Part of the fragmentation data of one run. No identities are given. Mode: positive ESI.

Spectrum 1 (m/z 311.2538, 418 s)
<pre>
311.253 ... 100
163.147 ... 11
293.248 ... 11
276.167 ... 9
153.024 ... 9
309.136 ... 9
157.117 ... 9
125.132 ... 8
195.171 ... 8
248.211 ... 8
257.129 ... 7
309.208 ... 7
123.011 ... 7
169.118 ... 7
141.033 ... 7
155.142 ... 7
186.919 ... 7
207.134 ... 7
</pre>

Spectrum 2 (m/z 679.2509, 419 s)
<pre>
365.134 ... 100
337.103 ... 53
366.138 ... 34
338.106 ... 10
199.125 ... 7
311.291 ... 6
251.158 ... 5
367.143 ... 5
677.468 ... 5
</pre>

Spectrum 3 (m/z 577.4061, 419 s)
<pre>
575.411 ... 100
397.343 ... 51
398.349 ... 21
577.409 ... 16
416.358 ... 10
338.106 ... 9
337.104 ... 8
399.356 ... 8
415.354 ... 7
262.109 ... 7
365.132 ... 6
121.098 ... 5
177.164 ... 5
366.135 ... 5
157.101 ... 5
161.096 ... 4
575.348 ... 4
</pre>

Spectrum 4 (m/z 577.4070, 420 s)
<pre>
575.410 ... 100
397.344 ... 72
398.347 ... 23
337.102 ... 17
577.409 ... 16
365.128 ... 12
415.353 ... 12
399.348 ... 8
315.178 ... 7
366.137 ... 7
261.106 ... 7
496.385 ... 6
283.269 ... 5
308.175 ... 5
107.047 ... 5
149.148 ... 5
161.094 ... 5
166.093 ... 5
</pre>

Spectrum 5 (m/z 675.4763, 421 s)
<pre>
365.135 ... 100
337.102 ... 53
675.471 ... 31
311.292 ... 8
366.138 ... 7
338.104 ... 6
163.072 ... 5
657.426 ... 4
409.310 ... 4
666.970 ... 4
177.113 ... 4
</pre>

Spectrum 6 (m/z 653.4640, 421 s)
<pre>
337.103 ... 100
653.460 ... 56
338.105 ... 34
365.139 ... 17
333.186 ... 9
312.289 ... 8
311.290 ... 8
644.941 ... 6
177.110 ... 6
645.946 ... 6
345.118 ... 5
339.118 ... 5
233.127 ... 5
313.164 ... 5
159.109 ... 4
337.218 ... 4
111.070 ... 4
403.279 ... 4
</pre>

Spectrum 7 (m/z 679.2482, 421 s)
<pre>
365.133 ... 100
337.103 ... 61
366.137 ... 33
338.108 ... 13
367.140 ... 11
675.973 ... 7
667.447 ... 6
370.221 ... 5
415.228 ... 5
676.472 ... 5
582.414 ... 4
109.100 ... 4
210.118 ... 4
261.158 ... 4
677.415 ... 4
</pre>

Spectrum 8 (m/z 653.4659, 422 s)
<pre>
337.102 ... 100
653.465 ... 40
338.105 ... 25
311.291 ... 16
365.132 ... 11
133.084 ... 9
177.112 ... 7
366.137 ... 5
651.426 ... 5
373.220 ... 5
313.153 ... 4
261.109 ... 4
311.252 ... 4
166.097 ... 4
</pre>

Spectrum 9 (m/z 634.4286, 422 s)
<pre>
634.428 ... 100
631.444 ... 96
631.948 ... 79
631.241 ... 61
337.102 ... 52
632.446 ... 36
133.085 ... 29
632.240 ... 23
622.948 ... 19
263.112 ... 17
325.199 ... 16
312.294 ... 16
410.125 ... 15
613.449 ... 15
244.153 ... 14
261.115 ... 14
311.286 ... 14
409.123 ... 13
</pre>

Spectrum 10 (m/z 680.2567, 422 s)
<pre>
365.135 ... 100
337.102 ... 52
366.137 ... 37
338.104 ... 16
199.100 ... 7
677.390 ... 7
677.350 ... 6
123.044 ... 6
665.429 ... 5
678.370 ... 5
296.240 ... 4
367.137 ... 4
678.439 ... 4
</pre>

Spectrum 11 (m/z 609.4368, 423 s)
<pre>
609.437 ... 100
395.364 ... 34
163.075 ... 27
600.921 ... 19
531.389 ... 18
396.368 ... 14
133.083 ... 10
105.032 ... 10
221.116 ... 10
267.154 ... 8
262.123 ... 8
377.222 ... 7
369.133 ... 7
311.299 ... 6
289.287 ... 6
603.403 ... 6
221.226 ... 5
268.154 ... 5
</pre>

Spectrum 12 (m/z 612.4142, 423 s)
<pre>
612.414 ... 100
609.436 ... 77
609.938 ... 74
395.363 ... 49
531.386 ... 27
610.441 ... 26
601.427 ... 16
133.082 ... 15
377.200 ... 15
396.367 ... 13
337.100 ... 13
232.130 ... 11
603.397 ... 11
600.910 ... 10
603.885 ... 10
311.306 ... 9
166.090 ... 9
289.163 ... 9
</pre>

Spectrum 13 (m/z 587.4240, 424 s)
<pre>
587.424 ... 100
578.912 ... 12
133.085 ... 12
579.415 ... 12
177.114 ... 5
584.466 ... 5
411.361 ... 5
271.128 ... 5
285.270 ... 4
419.222 ... 4
311.297 ... 4
585.367 ... 4
377.216 ... 4
581.427 ... 4
581.382 ... 4
478.282 ... 4
581.885 ... 4
569.344 ... 3
</pre>

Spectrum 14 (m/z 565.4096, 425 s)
<pre>
565.410 ... 100
556.894 ... 25
557.401 ... 16
133.084 ... 11
557.902 ... 8
558.394 ... 8
559.364 ... 7
559.871 ... 7
223.158 ... 4
361.721 ... 4
377.217 ... 4
559.828 ... 4
512.865 ... 3
261.146 ... 3
338.719 ... 3
563.355 ... 3
278.820 ... 3
285.230 ... 3
</pre>

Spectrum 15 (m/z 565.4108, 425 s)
<pre>
565.409 ... 100
556.897 ... 14
557.399 ... 8
557.902 ... 7
559.372 ... 4
177.109 ... 3
559.875 ... 3
133.084 ... 3
325.198 ... 3
251.122 ... 2
365.135 ... 2
563.430 ... 2
221.133 ... 2
329.303 ... 1
377.204 ... 1
166.088 ... 1
256.129 ... 1
326.210 ... 1
</pre>

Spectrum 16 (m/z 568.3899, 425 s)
<pre>
565.910 ... 100
565.408 ... 93
568.390 ... 80
566.410 ... 31
556.900 ... 25
557.397 ... 21
559.367 ... 20
559.874 ... 11
133.084 ... 11
560.375 ... 11
557.898 ... 9
117.093 ... 8
309.180 ... 8
429.274 ... 7
144.074 ... 7
329.306 ... 7
221.137 ... 6
297.254 ... 6
</pre>

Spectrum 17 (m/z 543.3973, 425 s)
<pre>
543.398 ... 100
534.887 ... 35
535.385 ... 21
537.358 ... 16
133.084 ... 9
535.893 ... 8
537.859 ... 7
289.169 ... 6
337.102 ... 6
177.112 ... 6
480.476 ... 5
379.239 ... 5
538.357 ... 5
333.187 ... 5
166.093 ... 4
523.501 ... 4
497.805 ... 4
243.157 ... 4
</pre>

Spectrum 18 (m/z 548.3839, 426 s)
<pre>
546.375 ... 100
545.874 ... 94
546.877 ... 33
545.345 ... 21
537.364 ... 20
537.861 ... 18
337.105 ... 16
133.084 ... 12
333.186 ... 8
538.373 ... 8
265.160 ... 7
540.481 ... 7
329.306 ... 6
528.371 ... 6
546.483 ... 5
166.085 ... 5
229.090 ... 5
243.150 ... 5
</pre>

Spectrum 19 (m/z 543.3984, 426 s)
<pre>
543.396 ... 100
534.884 ... 21
535.387 ... 15
537.859 ... 11
537.360 ... 10
177.111 ... 8
535.885 ... 8
133.087 ... 6
540.450 ... 3
188.098 ... 3
538.347 ... 3
134.086 ... 3
513.383 ... 2
397.234 ... 2
232.130 ... 2
276.156 ... 2
298.174 ... 2
352.247 ... 2
</pre>

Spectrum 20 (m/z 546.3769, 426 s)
<pre>
546.376 ... 100
543.897 ... 72
543.397 ... 71
544.401 ... 57
535.383 ... 36
534.882 ... 28
537.365 ... 20
537.861 ... 13
133.083 ... 10
221.134 ... 9
337.106 ... 9
232.124 ... 8
538.367 ... 8
436.776 ... 8
177.112 ... 8
127.151 ... 7
536.395 ... 7
285.275 ... 7
</pre>

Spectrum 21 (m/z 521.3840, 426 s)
<pre>
521.384 ... 100
512.871 ... 51
513.373 ... 21
515.345 ... 16
513.873 ... 15
514.374 ... 8
515.844 ... 6
417.234 ... 6
512.388 ... 5
133.083 ... 5
177.085 ... 5
177.113 ... 5
146.100 ... 4
377.220 ... 4
399.179 ... 4
333.181 ... 4
222.144 ... 4
289.158 ... 4
</pre>

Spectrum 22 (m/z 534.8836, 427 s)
<pre>
534.884 ... 100
533.343 ... 38
532.356 ... 30
133.090 ... 26
531.367 ... 18
497.357 ... 17
221.129 ... 17
177.112 ... 15
437.283 ... 14
531.848 ... 14
520.331 ... 13
243.250 ... 12
305.746 ... 11
362.230 ... 11
428.261 ... 11
436.770 ... 11
437.765 ... 11
494.308 ... 11
</pre>

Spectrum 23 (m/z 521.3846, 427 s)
<pre>
521.385 ... 100
512.870 ... 43
513.372 ... 31
515.346 ... 14
515.847 ... 11
513.870 ... 10
133.083 ... 9
514.369 ... 6
414.759 ... 5
417.242 ... 4
177.111 ... 4
504.859 ... 3
276.158 ... 3
102.066 ... 3
124.079 ... 3
516.355 ... 3
504.352 ... 3
89.059 ... 3
</pre>

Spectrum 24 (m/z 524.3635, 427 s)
<pre>
521.886 ... 100
521.384 ... 99
524.361 ... 96
513.368 ... 59
512.866 ... 54
515.346 ... 40
513.872 ... 34
522.387 ... 30
515.848 ... 26
521.214 ... 24
133.084 ... 22
417.232 ... 16
516.350 ... 14
415.259 ... 12
177.113 ... 11
289.162 ... 10
175.096 ... 9
265.167 ... 9
</pre>

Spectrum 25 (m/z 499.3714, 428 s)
<pre>
499.370 ... 100
490.856 ... 84
491.358 ... 43
493.336 ... 38
493.835 ... 29
491.857 ... 21
177.091 ... 19
133.085 ... 12
392.747 ... 9
421.234 ... 8
384.232 ... 8
131.069 ... 7
393.248 ... 7
371.780 ... 7
352.751 ... 7
105.030 ... 6
285.269 ... 6
450.806 ... 5
</pre>

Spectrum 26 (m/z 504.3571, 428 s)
<pre>
501.848 ... 100
493.333 ... 72
502.349 ... 50
493.835 ... 35
502.853 ... 33
501.315 ... 11
133.084 ... 10
177.111 ... 9
333.190 ... 8
494.335 ... 8
276.148 ... 7
188.104 ... 7
481.259 ... 7
117.089 ... 6
221.136 ... 6
396.228 ... 6
289.157 ... 6
377.218 ... 5
</pre>

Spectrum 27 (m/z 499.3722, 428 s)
<pre>
499.371 ... 100
490.858 ... 71
491.358 ... 36
493.335 ... 23
493.835 ... 12
491.864 ... 11
177.090 ... 8
177.112 ... 6
133.085 ... 6
494.335 ... 6
395.225 ... 4
221.135 ... 4
494.835 ... 4
102.066 ... 3
384.738 ... 3
178.091 ... 3
</pre>

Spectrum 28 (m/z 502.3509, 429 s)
<pre>
499.371 ... 100
490.856 ... 87
502.350 ... 76
491.358 ... 54
499.871 ... 54
493.335 ... 53
493.833 ... 41
491.862 ... 32
494.336 ... 23
500.377 ... 21
384.234 ... 19
133.085 ... 16
384.737 ... 12
221.140 ... 12
395.729 ... 8
330.242 ... 8
419.218 ... 8
481.263 ... 8
</pre>

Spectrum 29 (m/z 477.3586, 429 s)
<pre>
468.843 ... 100
477.359 ... 65
469.348 ... 60
471.322 ... 37
370.737 ... 17
469.844 ... 13
133.085 ... 11
471.824 ... 10
475.300 ... 9
472.323 ... 8
373.213 ... 8
308.224 ... 6
330.735 ... 6
285.276 ... 6
470.355 ... 5
377.207 ... 5
460.328 ... 5
371.235 ... 5
</pre>

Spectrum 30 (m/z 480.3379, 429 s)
<pre>
471.321 ... 100
480.335 ... 92
477.356 ... 68
468.844 ... 60
472.320 ... 60
469.343 ... 58
477.858 ... 52
471.821 ... 47
469.848 ... 30
373.210 ... 30
478.361 ... 22
133.084 ... 20
362.219 ... 19
285.279 ... 14
177.113 ... 13
243.151 ... 12
286.283 ... 10
265.164 ... 9
</pre>

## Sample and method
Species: Homo sapiens
MS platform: maXis
Material: skin swab
Dataset: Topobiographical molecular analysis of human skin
